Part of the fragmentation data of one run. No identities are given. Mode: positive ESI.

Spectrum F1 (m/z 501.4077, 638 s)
158.9612 : 428; 226.9524 : 948; 362.9223 : 288; 429.3585 : 365; 430.3663 : 999; 431.3692 : 309; 441.2974 : 311; 486.4268 : 449; 499.3152 : 241; 499.4251 : 372

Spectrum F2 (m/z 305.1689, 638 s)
199.1754 : 590; 237.2214 : 530; 303.1081 : 409; 303.1445 : 999; 303.2297 : 506

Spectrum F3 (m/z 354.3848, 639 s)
130.1162 : 272; 184.1679 : 285; 227.1281 : 305; 228.2508 : 376; 265.2502 : 279; 270.2764 : 311; 284.2939 : 999; 294.3275 : 285; 295.1951 : 318; 315.1584 : 357

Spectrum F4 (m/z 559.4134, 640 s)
150.1338 : 662; 433.1940 : 814; 435.2572 : 782; 461.2299 : 727; 473.2566 : 651; 517.2445 : 727; 535.3085 : 706; 557.3452 : 651; 557.3858 : 717; 557.4290 : 999

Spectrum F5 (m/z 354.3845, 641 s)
119.0843 : 124; 130.1261 : 148; 138.1356 : 140; 158.9583 : 122; 280.3105 : 158; 284.0568 : 127; 284.2971 : 999; 285.2945 : 311; 314.2092 : 130; 315.1797 : 163

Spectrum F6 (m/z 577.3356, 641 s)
234.1647 : 562; 235.1306 : 673; 441.3017 : 760; 447.2187 : 704; 448.2267 : 558; 548.2791 : 562; 549.2889 : 999; 550.3187 : 596; 562.2908 : 718; 575.4773 : 500

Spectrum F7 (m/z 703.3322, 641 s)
226.9519 : 566; 362.9269 : 368; 430.9164 : 999; 497.1885 : 347; 587.2557 : 353; 598.2513 : 327; 599.2697 : 382; 601.2792 : 325; 602.2974 : 468; 701.5421 : 333

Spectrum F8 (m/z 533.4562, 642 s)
255.0564 : 282; 447.4374 : 294; 451.4948 : 322; 467.3698 : 310; 469.3649 : 999; 485.3713 : 401; 486.3581 : 361; 530.4189 : 429; 530.4647 : 277; 531.3847 : 610

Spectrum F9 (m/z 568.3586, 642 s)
226.9509 : 551; 430.9034 : 280; 496.3899 : 376; 497.3906 : 210; 498.3964 : 268; 501.3966 : 204; 532.3641 : 999; 533.3602 : 466; 534.3636 : 429; 565.4178 : 215

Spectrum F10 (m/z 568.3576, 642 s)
226.9553 : 158; 362.9251 : 175; 430.9119 : 124; 496.3837 : 371; 502.3950 : 98; 532.3630 : 999; 533.3676 : 459; 534.3613 : 386; 535.3688 : 98; 565.3663 : 101

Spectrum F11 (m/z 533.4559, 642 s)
188.0923 : 583; 226.9509 : 624; 251.1411 : 593; 265.2273 : 738; 265.9586 : 645; 297.1670 : 583; 462.3852 : 583; 469.3576 : 999; 485.3876 : 572; 531.3886 : 874

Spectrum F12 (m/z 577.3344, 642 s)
234.1617 : 421; 235.1330 : 535; 441.2912 : 999; 447.2179 : 564; 461.2296 : 521; 536.5922 : 406; 548.2787 : 550; 549.3096 : 655; 575.3872 : 726; 575.4220 : 444

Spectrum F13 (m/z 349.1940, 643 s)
129.9982 : 666; 159.1162 : 854; 191.0808 : 637; 256.1216 : 695; 306.2410 : 593; 309.2143 : 564; 318.1532 : 550; 347.1373 : 739; 347.2502 : 999; 347.2856 : 550

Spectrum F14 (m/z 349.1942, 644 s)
191.1114 : 354; 216.1206 : 386; 278.8737 : 338; 282.1456 : 330; 293.9797 : 419; 312.1568 : 467; 329.2490 : 467; 346.1673 : 282; 347.1776 : 451; 347.2522 : 999

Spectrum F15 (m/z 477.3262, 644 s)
147.0865 : 358; 270.3146 : 365; 350.8841 : 425; 418.4215 : 455; 439.2735 : 418; 474.3238 : 388; 474.4544 : 365; 475.1039 : 440; 475.4135 : 999; 475.4863 : 447

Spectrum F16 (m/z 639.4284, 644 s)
150.1325 : 911; 283.2673 : 944; 306.8579 : 703; 311.2951 : 911; 312.0935 : 615; 340.2227 : 659; 375.2472 : 604; 636.3202 : 856; 637.3954 : 790; 637.4534 : 999

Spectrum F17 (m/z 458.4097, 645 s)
158.0938 : 296; 176.1090 : 999; 177.1127 : 433; 414.3301 : 315; 455.2791 : 447; 455.3176 : 547; 455.5022 : 866; 456.2912 : 483; 456.3069 : 337; 456.5030 : 401

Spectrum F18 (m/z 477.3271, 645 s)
351.2895 : 518; 405.2544 : 528; 418.4073 : 810; 441.2928 : 594; 441.3472 : 566; 459.2858 : 613; 475.1013 : 999; 475.2683 : 707; 475.3016 : 782; 475.4137 : 820

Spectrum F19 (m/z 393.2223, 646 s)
110.0779 : 445; 124.0743 : 363; 150.0274 : 409; 168.0359 : 999; 234.0363 : 345; 255.1544 : 536; 266.9632 : 373; 315.1932 : 391; 376.3685 : 472; 391.2681 : 363

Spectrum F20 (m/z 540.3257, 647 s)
122.0962 : 328; 158.9631 : 313; 480.4044 : 323; 504.3301 : 999; 505.3362 : 732; 506.3297 : 333; 507.2592 : 313; 537.5086 : 560; 538.3513 : 393; 538.5076 : 378

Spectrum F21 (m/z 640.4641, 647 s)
122.0991 : 627; 283.2662 : 999; 311.2924 : 487; 343.2339 : 525; 505.2470 : 627; 556.3691 : 653; 637.3820 : 512; 637.4479 : 640; 638.4384 : 570; 638.4792 : 627

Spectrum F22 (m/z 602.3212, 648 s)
265.9603 : 113; 530.3489 : 999; 531.3540 : 302; 532.3480 : 340; 533.4029 : 186; 566.3262 : 672; 567.3289 : 494; 568.3231 : 570; 569.3327 : 206; 570.3208 : 118

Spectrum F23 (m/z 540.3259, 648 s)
188.1034 : 488; 254.2786 : 639; 265.9611 : 623; 327.2989 : 504; 504.3322 : 751; 506.3320 : 879; 537.4315 : 552; 537.5007 : 999; 537.5795 : 791; 538.5989 : 888

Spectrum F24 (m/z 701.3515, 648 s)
226.9523 : 640; 362.9202 : 320; 430.9161 : 977; 498.8958 : 398; 541.2216 : 654; 599.2623 : 331; 656.2977 : 999; 657.3008 : 604; 659.3100 : 345; 670.4941 : 334

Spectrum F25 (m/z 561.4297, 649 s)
130.1594 : 725; 173.0791 : 598; 235.1285 : 588; 451.3190 : 607; 515.3030 : 676; 518.3236 : 999; 535.3050 : 666; 558.3707 : 852; 559.4258 : 901; 559.5604 : 764

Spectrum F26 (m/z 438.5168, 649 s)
219.2170 : 670; 242.2841 : 670; 315.1565 : 999; 370.2654 : 771; 371.1627 : 860; 391.3554 : 595; 395.3246 : 595; 401.2881 : 658; 418.8967 : 620; 421.4494 : 645

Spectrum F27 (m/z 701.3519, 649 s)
158.9647 : 544; 226.9544 : 908; 430.9145 : 485; 498.9062 : 380; 509.1884 : 393; 556.2523 : 347; 566.8895 : 449; 599.2675 : 387; 656.2989 : 462; 657.3016 : 999

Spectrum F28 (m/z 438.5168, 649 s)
150.1352 : 588; 153.0746 : 533; 168.0959 : 533; 243.2442 : 500; 306.1269 : 588; 306.2453 : 644; 399.1119 : 533; 399.3067 : 533; 417.2906 : 522; 436.3935 : 999

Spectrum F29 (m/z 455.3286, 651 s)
175.0132 : 999; 226.2584 : 450; 252.8760 : 556; 305.1848 : 443; 371.1513 : 549; 409.3331 : 492; 437.3713 : 380; 453.3487 : 408; 453.4023 : 619; 453.7819 : 724

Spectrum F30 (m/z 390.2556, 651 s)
121.0357 : 666; 187.9485 : 625; 189.0958 : 736; 193.0972 : 694; 257.0755 : 625; 319.2412 : 652; 373.2261 : 666; 388.2432 : 805; 388.3173 : 722; 388.3529 : 999

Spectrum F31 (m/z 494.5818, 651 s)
128.1386 : 275; 139.0753 : 316; 214.1457 : 252; 226.9543 : 880; 227.1308 : 399; 353.2652 : 394; 403.2606 : 275; 455.3141 : 999; 456.3204 : 389; 492.3839 : 312

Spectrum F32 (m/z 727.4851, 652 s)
198.0521 : 619; 201.0112 : 565; 226.9600 : 771; 257.1202 : 673; 305.1778 : 858; 397.2943 : 575; 491.3235 : 727; 594.4761 : 565; 685.4409 : 825; 725.4329 : 999

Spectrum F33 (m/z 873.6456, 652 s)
217.1069 : 240; 441.2974 : 888; 442.3072 : 222; 455.3137 : 999; 455.3662 : 189; 456.3192 : 234; 457.3599 : 381; 458.3627 : 215; 871.5566 : 259; 873.6486 : 176

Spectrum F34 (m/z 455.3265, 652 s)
173.0766 : 593; 175.0124 : 999; 225.1179 : 531; 226.2512 : 926; 329.2021 : 583; 373.1422 : 562; 415.3260 : 583; 451.7614 : 614; 452.3409 : 583; 453.2429 : 541

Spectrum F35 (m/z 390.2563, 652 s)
119.0801 : 870; 150.0277 : 926; 156.0472 : 888; 184.8895 : 814; 235.0942 : 999; 306.9171 : 814; 325.1359 : 870; 371.2538 : 814; 384.9239 : 796; 388.0919 : 777

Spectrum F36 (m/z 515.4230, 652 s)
226.9538 : 549; 239.0897 : 877; 473.1017 : 717; 475.1036 : 511; 477.3199 : 999; 478.3009 : 473; 512.4416 : 595; 513.3228 : 564; 513.4230 : 838; 513.5233 : 511

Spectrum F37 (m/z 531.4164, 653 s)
134.0419 : 462; 227.9565 : 561; 395.2364 : 545; 436.1477 : 487; 461.3896 : 479; 467.2253 : 611; 528.4222 : 512; 529.3294 : 900; 529.4018 : 999; 529.8054 : 784

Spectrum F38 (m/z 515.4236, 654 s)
226.9526 : 232; 239.0890 : 281; 242.9232 : 266; 243.9382 : 463; 441.3017 : 467; 472.1051 : 235; 477.3103 : 999; 478.3179 : 281; 513.4156 : 482; 513.4300 : 456

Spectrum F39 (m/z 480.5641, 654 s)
95.0843 : 69; 147.1200 : 67; 228.2747 : 67; 366.9037 : 80; 441.2998 : 999; 442.2973 : 247; 478.3057 : 89; 478.3336 : 156; 478.3767 : 95; 478.4539 : 123

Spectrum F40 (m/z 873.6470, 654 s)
226.9527 : 176; 438.5002 : 202; 441.2955 : 858; 442.3057 : 193; 454.4982 : 153; 455.3109 : 999; 456.3161 : 302; 457.3685 : 285; 566.8846 : 174; 871.5906 : 179

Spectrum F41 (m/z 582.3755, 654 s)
207.1011 : 207; 362.9155 : 205; 510.3984 : 390; 510.4427 : 155; 546.3759 : 999; 547.3756 : 307; 548.3672 : 273; 549.3880 : 178; 580.4652 : 154; 582.3719 : 298

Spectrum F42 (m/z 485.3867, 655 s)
203.1480 : 240; 441.2952 : 999; 442.3040 : 600; 443.3140 : 309; 482.5403 : 309; 483.2071 : 258; 483.3190 : 447; 483.3514 : 367; 483.5314 : 393; 483.5692 : 262

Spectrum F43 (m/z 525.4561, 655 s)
320.8600 : 301; 455.3108 : 557; 456.3217 : 223; 522.3627 : 773; 522.5560 : 249; 522.5919 : 999; 523.2787 : 324; 523.3395 : 341; 523.3691 : 531; 523.5914 : 341

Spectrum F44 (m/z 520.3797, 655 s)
207.0972 : 999; 243.2448 : 388; 291.2393 : 375; 441.2986 : 361; 455.3015 : 732; 477.3151 : 308; 484.3842 : 780; 485.4268 : 312; 517.3994 : 928; 518.3837 : 442

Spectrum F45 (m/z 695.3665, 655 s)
136.1131 : 166; 299.1756 : 129; 503.2421 : 308; 504.2511 : 180; 549.2843 : 329; 575.2688 : 124; 576.2693 : 134; 593.2772 : 999; 594.2782 : 334; 595.2739 : 178

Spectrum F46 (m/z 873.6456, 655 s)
226.9509 : 186; 243.9434 : 122; 270.9858 : 125; 438.5053 : 156; 439.5086 : 122; 441.2980 : 781; 442.2997 : 260; 455.3127 : 999; 456.3143 : 144; 605.9048 : 115

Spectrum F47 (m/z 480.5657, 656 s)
193.0877 : 92; 226.9552 : 171; 239.1124 : 93; 256.2389 : 90; 441.2978 : 999; 442.3043 : 231; 443.3049 : 107; 446.4477 : 89; 477.3051 : 103; 478.3090 : 112

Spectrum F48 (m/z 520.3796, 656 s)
207.0963 : 999; 208.0979 : 381; 249.9321 : 438; 291.1906 : 323; 441.3003 : 323; 455.3020 : 823; 484.3857 : 666; 485.3858 : 309; 517.3969 : 575; 518.3792 : 600

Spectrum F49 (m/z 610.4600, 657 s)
150.1270 : 270; 408.3294 : 409; 476.3863 : 320; 518.3960 : 626; 578.4164 : 999; 579.4250 : 643; 580.4428 : 382; 607.5037 : 336; 608.3257 : 451; 608.4029 : 283

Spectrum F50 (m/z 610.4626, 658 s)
330.1659 : 271; 331.1831 : 275; 476.3738 : 326; 518.4035 : 594; 519.4070 : 448; 538.3881 : 307; 578.4183 : 999; 579.4227 : 582; 607.3232 : 441; 607.4542 : 527

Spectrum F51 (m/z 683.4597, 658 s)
150.1274 : 574; 158.9621 : 433; 190.0838 : 449; 265.7782 : 472; 344.7061 : 480; 353.1790 : 472; 679.4882 : 637; 680.4520 : 480; 681.4823 : 999; 681.5955 : 456

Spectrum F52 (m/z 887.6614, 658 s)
226.9504 : 103; 438.5007 : 141; 455.3138 : 999; 456.3141 : 465; 457.2878 : 102; 458.3268 : 99; 461.3994 : 88; 607.2830 : 144; 608.2859 : 80; 885.5908 : 84

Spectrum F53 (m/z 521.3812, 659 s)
235.1311 : 999; 236.1299 : 219; 292.2001 : 254; 441.2972 : 236; 455.3164 : 615; 484.3836 : 225; 519.3448 : 236; 519.3780 : 242; 519.4660 : 245; 521.3760 : 310

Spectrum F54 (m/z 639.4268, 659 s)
122.0951 : 456; 125.0691 : 434; 283.2619 : 999; 285.1495 : 413; 560.3447 : 456; 569.3058 : 456; 597.3273 : 637; 636.3049 : 449; 637.4312 : 608; 637.5267 : 565

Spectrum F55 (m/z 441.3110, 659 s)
371.1622 : 50; 402.2451 : 115; 403.2462 : 31; 438.2443 : 54; 438.5023 : 811; 439.3653 : 32; 439.5064 : 999

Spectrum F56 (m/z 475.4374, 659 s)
172.1112 : 189; 200.9493 : 338; 207.2146 : 207; 235.0234 : 176; 305.1832 : 183; 340.9524 : 227; 472.1118 : 176; 473.1066 : 999; 473.2511 : 258; 473.7688 : 189

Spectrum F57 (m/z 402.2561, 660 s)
197.9755 : 530; 231.0753 : 662; 249.9788 : 518; 271.1564 : 554; 283.2585 : 590; 311.2941 : 999; 337.1398 : 614; 343.1305 : 530; 374.1526 : 626; 400.2733 : 566

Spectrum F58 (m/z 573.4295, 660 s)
122.0950 : 739; 226.9538 : 854; 275.1678 : 676; 441.2939 : 593; 532.3497 : 791; 537.3405 : 614; 560.7258 : 572; 570.4178 : 614; 571.3416 : 791; 571.4871 : 999

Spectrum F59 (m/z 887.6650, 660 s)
158.9664 : 151; 226.9510 : 116; 362.9333 : 109; 438.5008 : 189; 441.2915 : 146; 455.3137 : 999; 456.3119 : 203; 457.3354 : 93; 607.2847 : 166; 885.5925 : 315

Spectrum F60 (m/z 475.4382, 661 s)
188.1143 : 140; 247.2127 : 130; 270.0179 : 192; 270.9806 : 369; 275.1584 : 151; 433.3365 : 170; 472.4601 : 162; 473.0994 : 999; 473.3496 : 438; 473.4880 : 231

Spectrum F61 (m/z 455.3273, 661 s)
211.2552 : 107; 243.2424 : 999; 244.2454 : 139; 254.2801 : 185; 303.8437 : 113; 315.1574 : 147; 411.4317 : 167; 452.5117 : 107; 453.2204 : 175; 453.5049 : 117

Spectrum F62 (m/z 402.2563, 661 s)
265.9648 : 924; 266.9702 : 468; 283.2707 : 510; 284.2714 : 500; 299.1699 : 510; 331.1865 : 850; 336.8365 : 723; 338.2510 : 521; 399.3021 : 797; 400.2226 : 999

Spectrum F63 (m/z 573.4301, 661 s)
122.0952 : 999; 241.0396 : 610; 291.1875 : 769; 419.6624 : 590; 447.6688 : 590; 488.4397 : 720; 511.1699 : 540; 570.3162 : 969; 571.3073 : 919; 571.4196 : 700

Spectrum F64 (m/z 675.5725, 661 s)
194.1286 : 350; 233.1160 : 358; 234.1147 : 154; 235.1327 : 999; 320.2668 : 206; 349.2605 : 169; 475.4196 : 189; 476.4117 : 179; 627.5075 : 160; 673.4677 : 245

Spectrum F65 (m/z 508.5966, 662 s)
122.0968 : 279; 142.0704 : 288; 227.1295 : 675; 437.2300 : 288; 439.1347 : 342; 441.3018 : 999; 469.3779 : 581; 505.3899 : 279; 506.5027 : 279; 506.5628 : 365

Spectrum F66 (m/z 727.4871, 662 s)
157.1301 : 643; 226.9663 : 793; 263.2452 : 655; 352.2156 : 643; 457.3175 : 620; 580.3902 : 712; 686.4304 : 907; 725.4435 : 632; 725.4642 : 999; 725.5400 : 655

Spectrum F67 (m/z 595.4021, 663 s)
158.9609 : 690; 185.1357 : 581; 200.0246 : 536; 213.0257 : 527; 226.9464 : 745; 289.1695 : 599; 307.1437 : 654; 365.2258 : 690; 525.2991 : 663; 593.4218 : 999

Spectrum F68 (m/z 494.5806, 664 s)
216.0647 : 517; 217.0671 : 107; 226.9528 : 202; 242.2862 : 172; 453.3651 : 100; 455.3108 : 999; 456.3126 : 186; 457.3380 : 83; 491.4801 : 85; 492.3020 : 140

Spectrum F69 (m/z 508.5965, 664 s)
173.1395 : 368; 209.1182 : 375; 227.1310 : 878; 256.3011 : 425; 268.3049 : 602; 441.2932 : 999; 442.2921 : 538; 505.3468 : 553; 505.3892 : 439; 506.3744 : 404

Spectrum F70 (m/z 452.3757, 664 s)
197.1819 : 999; 241.2469 : 957; 293.2027 : 935; 310.3354 : 978; 317.9763 : 957; 388.2019 : 978; 407.2164 : 957; 408.3654 : 935; 449.3209 : 914; 449.3715 : 978

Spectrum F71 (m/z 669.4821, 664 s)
226.9533 : 229; 233.1176 : 999; 273.1442 : 362; 275.1602 : 206; 309.2794 : 216; 345.2455 : 262; 455.2986 : 234; 625.5085 : 327; 667.4227 : 337; 667.4814 : 299

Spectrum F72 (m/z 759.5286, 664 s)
151.1361 : 232; 226.9497 : 395; 345.2834 : 232; 361.1991 : 586; 416.2952 : 264; 445.2922 : 999; 446.2925 : 261; 456.3186 : 228; 607.5159 : 239; 756.4928 : 290

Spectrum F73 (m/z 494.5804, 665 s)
144.0790 : 58; 216.0635 : 999; 217.0674 : 144; 226.9519 : 84; 362.9326 : 85; 455.3135 : 299; 456.3116 : 166; 491.3125 : 75; 492.3037 : 60; 492.5417 : 58

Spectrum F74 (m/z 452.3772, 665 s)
226.2523 : 999; 246.0790 : 535; 296.3336 : 813; 310.3531 : 927; 315.1555 : 525; 349.2407 : 556; 367.1869 : 525; 403.3878 : 515; 416.3849 : 535; 417.3987 : 535

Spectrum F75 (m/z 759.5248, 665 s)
226.9513 : 300; 275.1624 : 267; 361.1980 : 999; 362.1949 : 207; 445.2939 : 423; 447.3013 : 246; 646.5578 : 237; 755.4528 : 166; 757.4820 : 248; 757.6051 : 199

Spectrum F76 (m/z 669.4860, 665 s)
158.9616 : 454; 192.1108 : 441; 233.1140 : 999; 234.1254 : 493; 273.1482 : 816; 625.5189 : 951; 626.5099 : 572; 666.5027 : 427; 667.4137 : 633; 667.4673 : 445

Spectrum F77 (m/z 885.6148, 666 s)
226.9515 : 257; 243.9386 : 180; 455.3107 : 999; 455.3741 : 159; 456.3197 : 277; 457.3250 : 152; 501.4281 : 150; 547.2660 : 178; 606.2756 : 236; 607.2932 : 304

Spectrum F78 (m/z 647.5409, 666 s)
173.0812 : 67; 235.1321 : 92; 263.1624 : 999; 264.1646 : 274; 319.2241 : 166; 321.2387 : 126; 503.4379 : 80; 601.5116 : 130; 602.5267 : 65; 645.4741 : 152

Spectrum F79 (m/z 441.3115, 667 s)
174.0515 : 53; 214.2587 : 65; 261.1739 : 59; 396.3261 : 52; 399.2305 : 90; 420.1436 : 55; 437.9027 : 53; 438.2421 : 81; 438.5035 : 999; 439.5066 : 641

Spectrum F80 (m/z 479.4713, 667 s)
95.0849 : 107; 98.9827 : 251; 243.2458 : 999; 244.2431 : 240; 245.2512 : 187; 434.3588 : 112; 435.3763 : 104; 441.2981 : 266; 442.3064 : 145; 477.3661 : 140

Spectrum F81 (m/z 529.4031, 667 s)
146.8429 : 541; 207.0977 : 568; 225.2044 : 449; 226.9500 : 999; 309.2497 : 468; 393.0733 : 477; 393.2153 : 541; 496.8029 : 468; 527.2874 : 770; 527.4318 : 843

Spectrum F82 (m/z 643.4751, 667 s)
165.1272 : 157; 222.1625 : 133; 263.1621 : 999; 281.2504 : 123; 319.2267 : 137; 321.2393 : 153; 503.4401 : 173; 640.4095 : 262; 641.4449 : 124; 643.4719 : 154

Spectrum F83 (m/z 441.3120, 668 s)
85.0021 : 95; 186.2170 : 91; 296.1456 : 99; 304.9782 : 93; 374.1680 : 95; 375.1846 : 103; 438.2475 : 127; 438.5021 : 999; 439.2389 : 181; 439.5073 : 891

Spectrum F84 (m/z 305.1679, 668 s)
149.0178 : 314; 289.2670 : 392; 302.2121 : 364; 303.1404 : 999

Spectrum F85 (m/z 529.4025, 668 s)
135.0639 : 793; 200.9538 : 803; 226.9503 : 680; 244.2444 : 649; 458.3339 : 628; 527.3595 : 793; 527.3763 : 721; 527.3929 : 741; 527.4096 : 999; 527.4274 : 690

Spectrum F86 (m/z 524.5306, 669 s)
243.2424 : 999; 244.2470 : 150; 283.3157 : 89; 455.3123 : 97; 457.3398 : 161; 479.4554 : 447; 480.4552 : 107; 485.3635 : 78; 522.4103 : 101; 522.5976 : 345

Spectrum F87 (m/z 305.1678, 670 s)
158.9630 : 277; 172.0960 : 239; 212.2303 : 226; 221.1560 : 226; 236.9702 : 284; 284.1602 : 226; 286.2734 : 316; 303.1028 : 361; 303.1395 : 999; 303.1876 : 329

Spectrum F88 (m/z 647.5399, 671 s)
222.1549 : 154; 235.1325 : 409; 237.1491 : 177; 263.1626 : 999; 319.2245 : 268; 320.2277 : 181; 321.2416 : 304; 503.4390 : 309; 601.5135 : 268; 645.4745 : 183

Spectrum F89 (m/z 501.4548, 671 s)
158.9707 : 474; 226.9513 : 999; 263.1862 : 209; 456.4016 : 912; 457.3412 : 391; 457.3991 : 578; 458.3925 : 540; 463.3466 : 209; 499.3208 : 227; 499.4111 : 304

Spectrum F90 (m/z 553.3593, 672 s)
254.2870 : 58; 441.2111 : 129; 442.2149 : 42; 497.2791 : 999; 498.2812 : 455; 499.2828 : 56; 550.6348 : 240; 551.3527 : 208; 551.4549 : 162; 551.6304 : 99

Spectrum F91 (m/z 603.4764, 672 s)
136.1124 : 288; 158.9765 : 317; 173.0787 : 390; 260.1696 : 999; 261.1682 : 434; 302.2331 : 380; 556.4619 : 317; 600.4452 : 414; 601.3631 : 380; 601.4604 : 546

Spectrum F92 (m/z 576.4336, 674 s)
153.0543 : 519; 251.1576 : 506; 292.2496 : 526; 307.1167 : 999; 365.2689 : 671; 438.2305 : 611; 463.3748 : 565; 475.2953 : 776; 520.3524 : 776; 561.4479 : 598

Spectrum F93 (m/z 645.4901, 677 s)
122.0960 : 263; 235.1298 : 999; 320.2277 : 191; 321.2369 : 245; 505.3832 : 267; 506.3842 : 183; 579.4578 : 277; 580.4534 : 367; 601.5108 : 198; 602.5248 : 191

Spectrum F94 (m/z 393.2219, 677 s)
255.3068 : 719; 265.9693 : 736; 304.9467 : 666; 307.1846 : 789; 347.7003 : 789; 377.3106 : 754; 390.2650 : 824; 390.3239 : 683; 391.1968 : 999; 391.2886 : 859

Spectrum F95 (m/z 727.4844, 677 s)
130.1590 : 519; 267.2264 : 480; 311.2426 : 480; 383.1819 : 535; 535.2582 : 631; 685.4304 : 999; 687.4328 : 495; 723.4541 : 631; 725.5134 : 551; 725.5911 : 703

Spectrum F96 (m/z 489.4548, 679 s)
169.1470 : 544; 194.0986 : 655; 205.1924 : 511; 226.9602 : 999; 286.1933 : 566; 335.2466 : 533; 422.3443 : 544; 454.3765 : 511; 486.3692 : 533; 487.3674 : 688

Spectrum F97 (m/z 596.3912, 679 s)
226.9518 : 94; 524.4199 : 999; 525.2770 : 111; 525.4235 : 500; 526.2768 : 100; 560.3926 : 405; 561.4088 : 113; 562.3916 : 94; 593.4457 : 125; 594.4384 : 133

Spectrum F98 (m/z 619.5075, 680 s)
121.0706 : 109; 195.1381 : 112; 235.1288 : 999; 236.1353 : 267; 291.1925 : 125; 293.2062 : 177; 407.2760 : 144; 475.4016 : 123; 503.4395 : 114; 617.4709 : 246

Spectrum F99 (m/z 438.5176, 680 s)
171.1869 : 727; 193.1907 : 766; 296.1977 : 649; 300.9657 : 999; 371.0521 : 753; 371.1650 : 727; 372.1701 : 610; 394.2774 : 766; 395.3323 : 753; 396.3382 : 623

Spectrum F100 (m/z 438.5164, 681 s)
136.1181 : 949; 144.0787 : 849; 186.2172 : 866; 221.2304 : 866; 239.7410 : 766; 371.1771 : 916; 372.1663 : 832; 399.3326 : 783; 436.2845 : 866; 436.3135 : 999

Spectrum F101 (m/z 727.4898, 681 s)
126.1104 : 652; 133.0761 : 630; 150.1215 : 630; 217.1042 : 869; 645.4833 : 977; 685.4383 : 945; 723.4761 : 999; 725.3900 : 619; 725.5024 : 695; 725.6275 : 630

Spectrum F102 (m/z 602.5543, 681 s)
158.9641 : 564; 226.9518 : 652; 260.1714 : 821; 421.1590 : 781; 434.3363 : 967; 451.3509 : 548; 469.3331 : 999; 585.4544 : 596; 599.4831 : 709; 600.4467 : 781

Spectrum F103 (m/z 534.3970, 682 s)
320.2363 : 37; 430.3600 : 32; 498.4037 : 999; 499.4067 : 335; 500.4099 : 70; 531.3867 : 66; 531.4446 : 42; 532.3586 : 54; 532.4711 : 71

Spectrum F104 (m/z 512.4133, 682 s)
278.2220 : 368; 308.2440 : 400; 426.3869 : 449; 428.3964 : 466; 444.3949 : 999; 445.3967 : 684; 446.3944 : 393; 476.4208 : 694; 509.5779 : 684; 510.5586 : 813

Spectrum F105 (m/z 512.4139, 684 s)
278.2227 : 682; 279.2237 : 278; 310.2468 : 392; 426.3809 : 364; 444.3938 : 689; 445.3963 : 313; 476.4189 : 284; 480.3712 : 999; 482.3711 : 322; 509.5814 : 296

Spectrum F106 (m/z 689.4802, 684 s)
173.0815 : 185; 211.0609 : 215; 407.2812 : 223; 547.3964 : 284; 621.4692 : 999; 622.4749 : 503; 623.4631 : 153; 643.4492 : 156; 644.4547 : 199; 687.4415 : 148

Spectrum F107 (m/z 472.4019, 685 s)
116.0555 : 117; 137.0621 : 105; 167.9975 : 103; 172.1140 : 299; 199.0578 : 97; 288.0416 : 111; 469.2922 : 258; 469.3679 : 999; 470.2469 : 119; 470.3693 : 725

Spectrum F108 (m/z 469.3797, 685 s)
109.1096 : 274; 116.0520 : 465; 155.1066 : 325; 172.1159 : 571; 423.1703 : 348; 427.2891 : 483; 466.3599 : 474; 467.2510 : 297; 467.3708 : 999; 467.5526 : 399

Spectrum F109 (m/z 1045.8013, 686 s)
226.9506 : 134; 243.9379 : 156; 430.9137 : 143; 498.3908 : 116; 534.3818 : 999; 535.3857 : 335; 536.3773 : 302; 537.3770 : 134; 622.4739 : 112; 1045.8035 : 158

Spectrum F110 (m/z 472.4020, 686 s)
116.0556 : 95; 172.1172 : 175; 181.1165 : 79; 265.9600 : 143; 268.0267 : 111; 286.0435 : 95; 337.1386 : 115; 343.2974 : 76; 469.3645 : 999; 470.3669 : 508

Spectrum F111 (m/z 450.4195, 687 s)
166.0940 : 216; 194.1282 : 216; 226.9566 : 414; 250.1926 : 423; 252.2090 : 999; 253.2067 : 259; 282.2151 : 222; 418.3816 : 711; 419.3824 : 236; 420.3872 : 210

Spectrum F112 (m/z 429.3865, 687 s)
149.0946 : 183; 163.1154 : 209; 165.0908 : 453; 166.0899 : 178; 177.0883 : 157; 192.1080 : 228; 201.1279 : 364; 226.9517 : 999; 317.2509 : 212; 427.2610 : 235

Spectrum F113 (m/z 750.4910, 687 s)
176.0663 : 411; 380.1825 : 423; 404.3310 : 404; 429.2378 : 876; 447.9009 : 398; 490.3101 : 368; 497.3710 : 380; 526.2878 : 999; 527.2844 : 576; 534.3810 : 374

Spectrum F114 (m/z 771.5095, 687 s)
226.9539 : 999; 263.1712 : 592; 362.9201 : 651; 390.2546 : 629; 430.9254 : 562; 472.3961 : 732; 498.9091 : 681; 637.5027 : 636; 710.4845 : 570; 768.7136 : 636

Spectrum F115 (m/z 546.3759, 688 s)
208.1499 : 180; 278.2234 : 473; 310.2488 : 324; 478.3554 : 999; 479.3594 : 261; 480.3562 : 353; 481.3582 : 187; 514.3292 : 326; 516.3248 : 278; 543.3912 : 183

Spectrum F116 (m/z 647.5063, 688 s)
517.3506 : 661; 518.3545 : 255; 536.3268 : 438; 538.3284 : 213; 572.2983 : 744; 573.3022 : 322; 573.4193 : 390; 574.2986 : 366; 644.5464 : 318; 645.4695 : 999

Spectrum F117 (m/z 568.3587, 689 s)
226.9530 : 73; 362.9265 : 111; 496.3888 : 77; 497.3917 : 56; 532.3616 : 999; 533.3660 : 328; 534.3602 : 288; 535.3589 : 59; 565.3798 : 63; 566.6218 : 61

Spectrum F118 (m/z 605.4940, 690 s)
222.1233 : 379; 226.9588 : 484; 265.9657 : 349; 421.1492 : 306; 493.3803 : 496; 494.3885 : 484; 538.4271 : 294; 587.4608 : 770; 588.4656 : 534; 603.4534 : 999

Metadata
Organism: Cyanobacteria
Mass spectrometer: maXis
Preparation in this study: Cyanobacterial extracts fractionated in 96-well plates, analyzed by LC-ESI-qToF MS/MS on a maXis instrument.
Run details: method: LC-ESI-qToF MS/MS, maXis
Title: Cyanobacteria
